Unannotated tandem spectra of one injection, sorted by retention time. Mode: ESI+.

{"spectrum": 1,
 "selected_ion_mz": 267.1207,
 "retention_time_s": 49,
 "mz_values": [83.049,107.048,109.064,123.052,123.091,140.070,144.080,147.088,149.106,151.086,152.084,154.062,160.074,161.107,162.055,163.040,165.102,166.087,166.105,167.119,169.093,176.106,179.118,209.075,211.093,223.146,251.139,265.154],
 "intensity_values": [9,7,8,4,19,5,6,5,6,7,6,5,6,4,8,7,100,5,10,11,6,6,5,6,6,5,5,70]}

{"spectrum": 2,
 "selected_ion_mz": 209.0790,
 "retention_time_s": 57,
 "mz_values": [89.038,105.038,107.048,107.085,108.057,116.049,121.098,134.063,135.093,136.078,144.043,145.043,148.039,149.048,153.056,162.054,163.035,163.058,164.064,165.061],
 "intensity_values": [4,5,8,4,4,7,3,7,4,6,67,6,24,4,4,100,7,14,6,4]}

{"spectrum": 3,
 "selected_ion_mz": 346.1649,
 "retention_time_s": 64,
 "mz_values": [107.046,110.070,123.080,130.084,140.067,162.091,168.082,174.086,182.120,183.111,184.075,184.097,185.017,185.081,186.088,198.089,227.079,237.104,239.137,246.116,284.130,285.136,286.141,330.135,344.182,346.165],
 "intensity_values": [4,4,8,5,6,6,10,4,5,6,11,5,4,23,16,4,4,4,6,18,31,86,29,6,6,100]}

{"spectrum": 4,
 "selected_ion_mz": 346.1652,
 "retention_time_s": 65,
 "mz_values": [83.048,100.018,109.065,128.073,149.012,153.067,168.079,177.056,178.053,183.098,184.075,185.084,187.037,195.092,208.099,241.121,246.110,247.112,269.078,279.102,284.128,285.135,286.144,287.153,343.173,344.145,344.190,346.164],
 "intensity_values": [4,5,5,4,4,6,7,5,5,6,9,23,6,4,5,6,33,7,6,6,41,100,21,5,5,5,13,86]}

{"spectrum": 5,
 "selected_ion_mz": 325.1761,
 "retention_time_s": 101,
 "mz_values": [82.064,101.061,107.062,123.081,162.012,163.017,172.988,189.102,190.006,207.114,208.058,208.117,209.118,220.027,220.121,225.123,227.133,233.014,234.020,247.026,261.009,262.011,264.987,265.990,280.006,309.011,323.154,325.175],
 "intensity_values": [5,7,6,4,15,4,4,21,4,100,4,7,3,3,5,8,3,41,7,8,29,5,9,5,5,4,7,78]}

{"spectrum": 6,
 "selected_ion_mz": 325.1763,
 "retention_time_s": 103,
 "mz_values": [83.047,101.060,107.059,108.044,123.081,162.010,189.102,190.005,205.100,207.112,208.115,220.029,220.118,225.124,233.013,234.021,246.020,247.028,252.039,261.008,262.016,264.982,265.998,280.008,296.034,309.011,323.149,325.176],
 "intensity_values": [5,2,4,2,3,14,7,6,2,100,12,3,5,11,31,7,3,5,3,22,3,5,6,2,4,4,3,73]}

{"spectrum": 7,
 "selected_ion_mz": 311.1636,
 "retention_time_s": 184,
 "mz_values": [83.048,95.086,97.065,101.060,111.057,112.040,123.079,123.120,138.064,147.089,149.072,150.057,165.103,172.993,175.089,178.104,189.113,193.099,195.107,209.131,210.105,211.110,212.113,251.097,251.127,293.157,309.185,311.165],
 "intensity_values": [2,2,2,5,9,3,3,2,2,2,7,4,2,2,4,2,2,17,2,4,2,43,5,2,2,5,5,100]}

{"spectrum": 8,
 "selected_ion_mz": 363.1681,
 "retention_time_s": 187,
 "mz_values": [123.084,164.080,182.083,233.080,247.108,305.162,306.162,307.156,347.168,363.168],
 "intensity_values": [3,3,3,4,5,37,4,3,13,100]}

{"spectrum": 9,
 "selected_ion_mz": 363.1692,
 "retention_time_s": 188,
 "mz_values": [95.085,120.084,123.048,148.083,150.092,157.015,176.041,225.082,230.112,235.079,243.061,247.111,253.093,261.125,281.085,288.125,301.128,305.162,306.169,326.112,347.171,361.181,363.168],
 "intensity_values": [3,3,2,2,3,2,2,2,2,2,2,5,2,4,3,2,3,35,6,2,7,3,100]}

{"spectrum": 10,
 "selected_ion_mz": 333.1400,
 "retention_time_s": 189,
 "mz_values": [123.045,124.050,137.062,149.062,154.127,161.062,163.078,169.090,172.135,173.062,173.138,174.067,175.080,176.082,177.096,187.080,188.086,198.104,227.074,242.060,243.069,250.065,264.080,268.078,269.083,282.096,290.157,297.116],
 "intensity_values": [100,6,18,38,22,21,5,8,52,12,5,9,11,5,8,7,6,8,7,6,7,6,15,15,9,7,6,18]}

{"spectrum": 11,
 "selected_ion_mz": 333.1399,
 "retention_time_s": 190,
 "mz_values": [101.061,123.045,124.048,137.062,147.046,149.062,154.125,159.083,161.062,172.136,173.061,174.069,175.077,177.096,187.076,188.086,197.064,201.095,201.113,205.087,213.097,227.109,251.072,264.083,268.077,282.095,290.154,297.115],
 "intensity_values": [8,100,6,20,6,45,30,7,46,47,8,8,16,6,18,7,6,6,7,6,8,7,11,22,16,12,6,9]}

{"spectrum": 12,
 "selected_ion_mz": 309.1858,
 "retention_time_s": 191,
 "mz_values": [83.049,84.082,92.055,101.061,109.074,110.082,111.041,123.083,133.067,133.104,135.092,137.073,147.095,148.099,149.076,163.124,181.094,191.120,193.099,193.133,195.104,209.132,210.137,211.112,251.098,275.146,293.157,309.186],
 "intensity_values": [4,2,2,7,3,2,2,3,2,2,5,3,15,2,2,2,2,7,11,2,2,72,9,8,2,2,4,100]}

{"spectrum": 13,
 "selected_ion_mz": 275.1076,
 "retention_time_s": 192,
 "mz_values": [79.054,118.067,123.082,124.085,129.071,130.068,142.066,154.069,156.083,158.101,159.093,166.067,167.072,168.083,169.078,170.065,170.094,181.090,184.079,185.079,194.061,196.083,202.089,209.110,212.075,217.065,240.071,255.118],
 "intensity_values": [3,4,4,5,12,7,3,4,41,4,15,7,4,8,5,9,3,4,100,7,7,5,38,19,4,3,5,4]}

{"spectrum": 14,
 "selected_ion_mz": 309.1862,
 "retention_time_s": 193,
 "mz_values": [84.084,94.068,95.074,101.063,107.084,109.076,110.066,121.077,123.081,135.095,147.094,159.090,163.118,165.113,173.103,175.041,191.118,193.100,207.076,207.117,208.120,209.133,210.136,211.109,237.113,251.095,307.171,309.186],
 "intensity_values": [2,3,2,5,3,6,3,4,6,3,14,2,2,2,3,3,5,5,3,2,3,78,9,3,2,9,3,100]}

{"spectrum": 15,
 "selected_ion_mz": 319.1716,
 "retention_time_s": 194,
 "mz_values": [83.052,101.061,107.050,109.067,109.104,117.073,119.061,120.068,120.080,123.082,144.085,145.081,156.082,157.074,163.036,163.094,168.086,187.093,198.046,219.117,220.120,221.132,261.149,273.092,299.108,299.188,317.182,319.170],
 "intensity_values": [4,4,4,4,5,3,9,5,5,11,4,3,4,4,5,4,4,3,4,74,8,15,3,4,5,3,4,100]}

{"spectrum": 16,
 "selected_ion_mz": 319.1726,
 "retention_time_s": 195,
 "mz_values": [84.084,86.100,91.056,101.062,119.062,125.101,130.065,135.094,139.007,146.083,156.083,158.086,161.098,163.093,167.088,173.110,183.059,201.074,201.105,204.107,219.117,220.120,221.135,276.134,301.129,301.158,317.146,319.171],
 "intensity_values": [3,2,3,4,11,3,2,3,2,3,3,2,2,3,3,4,3,2,3,4,55,7,5,3,3,4,4,100]}

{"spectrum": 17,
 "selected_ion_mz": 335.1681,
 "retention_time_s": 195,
 "mz_values": [107.052,117.070,120.082,123.047,123.087,131.020,132.082,135.056,137.060,137.098,147.048,161.062,175.075,175.093,176.076,176.111,182.124,210.133,221.092,232.139,234.127,235.112,236.116,237.119,272.131,281.135,290.160,335.167],
 "intensity_values": [3,2,3,7,2,2,3,16,3,4,3,4,3,3,3,4,2,3,3,3,3,77,11,5,4,2,4,100]}

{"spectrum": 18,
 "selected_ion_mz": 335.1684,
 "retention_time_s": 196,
 "mz_values": [81.071,101.061,105.068,107.050,115.056,120.082,123.082,130.067,133.071,135.057,146.062,149.064,156.083,160.080,181.088,218.098,219.106,235.071,235.113,236.116,237.120,238.126,241.057,270.124,333.156,333.205,335.168],
 "intensity_values": [1,2,2,2,2,3,2,2,2,15,2,3,2,2,2,1,2,2,72,9,2,2,2,2,2,4,100]}

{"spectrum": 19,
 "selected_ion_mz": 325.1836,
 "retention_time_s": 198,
 "mz_values": [82.067,83.050,84.082,101.062,112.077,124.065,125.074,126.058,130.089,138.079,151.091,163.090,164.091,165.104,180.106,181.100,189.105,194.123,207.118,208.119,225.129,226.131,307.173,308.177,325.184],
 "intensity_values": [1,1,1,3,1,3,5,6,1,1,2,4,1,1,1,2,2,1,23,2,32,3,9,1,100]}

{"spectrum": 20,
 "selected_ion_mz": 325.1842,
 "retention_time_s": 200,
 "mz_values": [83.050,101.062,123.083,124.066,125.073,126.057,127.059,130.089,138.083,151.089,163.090,165.105,179.122,181.103,189.109,207.118,208.121,224.124,225.129,226.131,307.173,308.177,323.161,325.184],
 "intensity_values": [1,3,1,2,6,10,1,1,1,1,4,1,1,3,2,28,3,1,37,4,9,2,1,100]}

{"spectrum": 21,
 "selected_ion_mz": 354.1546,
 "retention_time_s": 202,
 "mz_values": [107.050,122.064,130.069,131.072,134.063,136.081,144.103,146.063,150.058,151.060,152.075,153.079,157.079,159.094,163.090,181.099,207.082,209.171,225.093,249.108,263.124,267.121,275.127,279.122,280.128,281.137,292.152,293.138],
 "intensity_values": [11,17,100,10,46,16,11,10,98,18,89,14,12,16,72,15,19,32,43,43,23,28,34,26,23,60,23,19]}

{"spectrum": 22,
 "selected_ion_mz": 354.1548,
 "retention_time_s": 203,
 "mz_values": [122.063,124.079,130.068,131.072,134.063,136.079,150.059,152.074,153.077,154.090,158.087,159.094,163.090,179.122,181.101,207.082,209.171,225.092,249.110,250.113,263.125,267.120,275.126,279.120,280.128,281.136,292.152,293.139],
 "intensity_values": [17,10,93,9,32,20,100,99,9,8,8,14,63,8,20,24,26,44,40,8,21,21,20,26,17,38,24,16]}

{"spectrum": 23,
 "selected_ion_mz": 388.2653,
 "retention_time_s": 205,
 "mz_values": [87.044,89.062,90.065,110.075,120.081,131.075,133.089,134.095,136.077,160.078,161.067,167.094,177.116,180.112,181.089,195.126,221.145,234.133,239.162,251.077,273.094,283.184,327.208,371.240,386.133],
 "intensity_values": [3,100,3,3,2,4,95,4,2,2,2,2,28,4,2,3,4,2,4,2,2,4,3,15,3]}

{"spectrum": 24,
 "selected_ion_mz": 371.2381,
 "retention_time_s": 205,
 "mz_values": [70.066,82.068,87.046,89.062,90.066,114.057,119.090,123.083,133.089,136.090,137.064,139.079,140.110,149.065,150.098,173.048,177.116,178.128,179.110,180.104,207.101,209.114,225.087,231.101,233.125,298.152,369.212,371.242],
 "intensity_values": [4,3,4,100,6,5,4,4,61,6,4,3,4,5,3,3,17,6,4,3,3,3,3,5,4,3,8,8]}

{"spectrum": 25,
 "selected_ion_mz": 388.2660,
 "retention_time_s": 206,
 "mz_values": [84.083,89.062,90.065,103.042,120.083,121.067,130.126,133.089,134.063,134.092,136.077,137.065,138.096,142.089,144.107,148.119,166.094,177.117,180.107,189.057,195.110,232.064,239.154,242.093,279.118,327.212,371.235,386.156],
 "intensity_values": [8,100,8,5,8,6,4,99,4,12,5,5,4,4,5,4,5,33,4,5,4,5,7,4,5,4,4,5]}

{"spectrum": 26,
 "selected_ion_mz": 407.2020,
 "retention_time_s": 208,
 "mz_values": [84.084,97.067,123.046,134.100,136.079,148.082,149.093,154.091,165.060,181.094,199.081,207.127,209.049,224.116,224.144,237.116,241.113,251.129,255.118,305.156,329.169,349.194,350.197,391.208,392.232,404.241,405.215,407.201],
 "intensity_values": [2,2,3,2,2,2,2,2,2,2,2,2,2,2,2,2,2,2,2,2,2,28,7,2,2,2,2,100]}

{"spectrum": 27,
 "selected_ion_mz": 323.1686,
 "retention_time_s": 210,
 "mz_values": [84.083,96.083,101.063,109.069,119.088,120.084,122.063,124.078,125.082,136.079,137.066,138.094,140.075,150.056,154.092,163.086,164.075,207.086,207.117,221.138,225.129,228.099,243.117,260.136,265.106,287.136,304.181,321.194],
 "intensity_values": [10,13,11,9,8,8,66,100,10,39,11,11,8,9,21,11,17,8,10,9,24,13,11,9,8,8,8,17]}

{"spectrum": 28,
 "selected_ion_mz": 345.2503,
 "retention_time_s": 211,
 "mz_values": [82.067,84.082,86.100,100.076,101.063,105.037,110.073,112.080,116.075,123.084,123.119,144.070,145.056,160.045,163.080,168.144,181.054,186.154,187.148,202.115,213.164,226.124,229.141,239.076,267.115,309.086,343.179,343.228],
 "intensity_values": [5,8,13,7,12,13,8,15,7,6,6,5,5,6,11,22,8,100,10,13,6,6,6,6,5,5,7,11]}

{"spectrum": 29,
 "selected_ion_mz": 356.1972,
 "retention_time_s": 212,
 "mz_values": [72.084,108.046,120.084,126.097,146.066,150.061,164.076,166.092,178.088,183.121,188.079,190.094,194.129,207.125,209.122,214.110,234.127,235.112,254.105,255.106,264.118,269.125,280.119,311.158,340.169,345.161,354.212,356.196],
 "intensity_values": [100,41,59,44,38,38,60,58,39,39,39,37,43,40,57,48,40,45,54,63,46,51,45,43,56,44,54,97]}

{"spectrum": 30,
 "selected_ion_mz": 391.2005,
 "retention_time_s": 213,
 "mz_values": [84.084,100.078,101.065,116.074,138.095,151.043,170.065,173.077,195.115,202.090,205.107,209.082,227.147,239.103,245.095,245.138,246.141,255.122,273.133,274.136,275.154,291.144,292.150,293.161,311.145,355.151,389.228,391.200],
 "intensity_values": [1,1,2,1,2,2,1,6,1,1,1,2,1,1,1,6,1,1,47,8,1,10,4,6,2,1,2,100]}

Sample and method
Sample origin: Homo sapiens
MS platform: maXis
Preparation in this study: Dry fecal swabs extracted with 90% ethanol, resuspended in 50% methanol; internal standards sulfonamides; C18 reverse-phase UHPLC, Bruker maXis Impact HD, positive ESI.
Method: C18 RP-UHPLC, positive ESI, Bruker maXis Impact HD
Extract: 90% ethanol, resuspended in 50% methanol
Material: feces (swab extract)
Title: feeding study
Accession: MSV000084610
